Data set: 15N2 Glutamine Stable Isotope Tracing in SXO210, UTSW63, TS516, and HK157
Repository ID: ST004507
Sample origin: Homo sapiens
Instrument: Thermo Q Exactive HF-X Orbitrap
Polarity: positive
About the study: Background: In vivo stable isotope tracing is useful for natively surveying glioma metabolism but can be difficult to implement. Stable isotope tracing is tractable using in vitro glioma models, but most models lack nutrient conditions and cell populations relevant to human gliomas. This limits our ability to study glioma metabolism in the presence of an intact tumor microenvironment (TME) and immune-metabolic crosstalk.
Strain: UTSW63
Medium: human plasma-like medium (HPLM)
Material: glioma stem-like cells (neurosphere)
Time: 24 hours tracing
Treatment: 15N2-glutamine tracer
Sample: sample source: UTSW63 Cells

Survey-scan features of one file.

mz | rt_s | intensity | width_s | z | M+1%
136.061 | 933 | 1.7e5 | 12 | - | -
352.920 | 933 | 1.5e5 | 7 | - | -
225.059 | 933 | 1.4e5 | 15 | - | -
390.876 | 933 | 1.4e5 | 5 | - | -
311.944 | 933 | 1.4e5 | 7 | - | -
233.967 | 933 | 1.3e5 | 9 | - | -
224.831 | 933 | 1.1e5 | 9 | - | -
275.923 | 933 | 1.0e5 | 9 | - | -
388.148 | 933 | 9.5e4 | 13 | - | -
74.096 | 933 | 8.9e4 | 8 | - | -
76.039 | 933 | 8.7e4 | 9 | - | -
300.060 | 933 | 8.2e4 | 15 | - | -
85.028 | 933 | 8.1e4 | 10 | - | -
317.933 | 933 | 7.4e4 | 9 | - | -
93.021 | 933 | 6.8e4 | 8 | - | -
127.111 | 933 | 6.5e4 | 16 | - | -
94.929 | 933 | 6.0e4 | 9 | - | -
86.042 | 933 | 5.9e4 | 16 | - | -
115.074 | 933 | 4.7e4 | 19 | - | -
215.015 | 933 | 4.1e4 | 12 | - | -
77.567 | 933 | 2.5e4 | 4 | - | -
